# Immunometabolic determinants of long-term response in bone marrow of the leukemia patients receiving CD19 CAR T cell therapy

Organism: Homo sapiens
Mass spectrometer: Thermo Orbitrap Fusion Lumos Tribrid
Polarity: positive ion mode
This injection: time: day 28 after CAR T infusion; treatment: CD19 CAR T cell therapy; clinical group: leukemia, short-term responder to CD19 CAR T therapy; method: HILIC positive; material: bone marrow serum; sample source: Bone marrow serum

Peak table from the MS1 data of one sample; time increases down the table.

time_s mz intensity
70 430.301 1.9e6
70 281.196 1.9e6
70 325.222 1.1e6
70 284.206 9.1e5
70 734.566 8.5e5
70 84.287 6.8e5
70 369.248 6.3e5
70 84.397 5.2e5
70 274.274 4.9e5
70 744.554 4.7e5
71 263.197 1.5e6
71 426.358 1.4e6
71 474.327 9.4e5
71 689.559 5.8e5
71 279.174 4.9e5
71 293.233 4.7e5
72 480.345 2.1e6
72 400.342 1.4e6
72 328.233 1.8e6
72 178.291 1.8e6
72 570.355 1.6e6
72 416.286 1.3e6
72 102.128 1.3e6
72 311.207 1.1e6
72 542.324 1.1e6
72 460.312 8.8e5
72 508.376 6.9e5
72 424.342 6.9e5
72 98.984 6.1e5
72 518.353 5.7e5
73 372.259 2.1e6
73 510.355 1.3e6
73 494.325 6.8e5
73 529.381 6.5e5
73 223.155 5.9e5
73 104.107 3.8e5
73 125.107 1.7e6
73 172.133 8.2e5
73 551.897 3.6e5
74 156.138 6.8e5
74 602.429 5.4e5
74 595.422 4.0e5
74 558.402 3.9e5
74 485.357 3.8e5
74 190.144 3.1e5
75 124.087 2.0e6
75 174.149 1.3e6
75 256.851 7.7e5
75 573.408 6.3e5
75 198.128 5.2e5
75 146.980 2.4e5
75 142.123 1.9e5
75 400.290 1.2e6
75 238.144 1.1e6
75 384.772 6.5e5
75 386.078 5.7e5
75 544.387 5.0e5
75 493.353 3.7e5
75 646.455 3.5e5
75 173.078 3.2e5
75 395.206 2.9e5
75 471.340 2.9e5
75 624.944 2.9e5
75 537.881 2.3e5
76 281.196 1.3e6
76 675.477 3.6e5
76 464.332 3.6e5
76 428.286 2.4e5
76 116.071 2.1e5
76 446.181 2.1e5
76 181.159 1.0e6
76 502.358 5.2e5
76 514.376 3.7e5
76 289.257 3.4e5
76 267.084 2.3e5
76 106.086 2.0e5
77 199.169 1.1e6
77 163.148 6.2e5
77 617.435 4.7e5
77 264.176 4.2e5
77 308.279 3.5e5
77 316.138 3.2e5
77 415.212 2.6e5
77 383.264 2.5e5
77 171.055 2.2e5
77 515.369 5.0e5
77 546.384 4.6e5
77 566.400 4.3e5
78 295.108 1.9e6
78 271.144 1.0e6
78 255.113 8.1e5
78 241.097 7.6e5
78 438.379 3.9e5
78 234.149 2.2e5
79 342.249 1.5e6
79 301.118 5.7e5
79 153.127 4.5e5
79 533.456 3.3e5
79 87.044 3.2e5
79 444.317 1.1e6
79 313.274 8.8e5
79 356.168 5.6e5
79 243.183 4.9e5
79 486.345 4.9e5
79 171.138 4.0e5
79 135.117 3.9e5
79 537.379 3.6e5
79 270.191 3.5e5
79 460.311 2.9e5
79 152.071 2.7e5
79 538.447 2.7e5
79 256.300 2.4e5
80 495.404 1.0e6
80 573.451 7.5e5
80 484.254 5.4e5
80 592.494 5.4e5
80 285.124 4.6e5
80 588.413 4.6e5
80 610.427 3.2e5
80 251.185 3.0e5
80 568.736 2.5e5
80 614.535 2.0e6
80 558.472 1.2e6
80 547.435 1.2e6
80 300.102 9.0e5
80 533.255 8.3e5
80 315.253 7.5e5
80 161.132 6.6e5
80 352.321 6.1e5
80 549.052 5.7e5
80 433.331 5.6e5
80 293.248 5.6e5
80 490.280 5.5e5
80 293.211 4.8e5
80 536.431 4.3e5
80 147.117 4.3e5
80 619.490 3.9e5
80 435.311 3.6e5
80 590.411 3.6e5
80 106.065 3.4e5
80 421.368 3.3e5
80 639.949 3.1e5
80 211.169 2.1e5
81 95.086 2.1e6
81 118.065 2.1e6
81 449.362 2.1e6
81 415.357 2.0e6
81 579.497 1.9e6
81 405.373 1.8e6
81 403.357 1.8e6
81 91.054 1.8e6
81 245.226 1.7e6
81 597.508 1.7e6
81 295.227 1.3e6
81 431.352 1.3e6
81 561.487 1.2e6
81 81.070 1.2e6
81 109.101 1.2e6
81 475.378 1.1e6
81 557.457 1.1e6
81 253.165 1.1e6
81 445.177 1.0e6
81 189.164 1.0e6
81 266.166 9.8e5
81 105.070 9.4e5
81 389.342 8.8e5
81 484.400 8.0e5
81 80.049 7.8e5
81 451.378 7.4e5
81 119.086 6.8e5
81 179.143 6.5e5
81 448.350 6.4e5
81 133.101 6.2e5
81 107.086 5.5e5
81 457.368 5.2e5
81 312.115 5.1e5
81 121.101 4.8e5
81 457.325 4.8e5
81 563.429 4.8e5
81 529.426 4.7e5
81 413.342 4.6e5
81 253.216 4.6e5
81 346.222 4.5e5
81 502.397 4.4e5
81 79.042 4.2e5
81 419.389 4.0e5
81 417.336 3.9e5
81 108.081 3.8e5
81 137.096 3.8e5
81 265.216 3.2e5
81 93.070 3.0e5
81 149.096 1.5e6
81 207.174 1.5e6
81 421.332 1.2e6
81 491.373 1.2e6
81 439.342 9.6e5
81 488.343 9.4e5
81 291.232 9.3e5
81 419.352 8.2e5
81 261.221 6.9e5
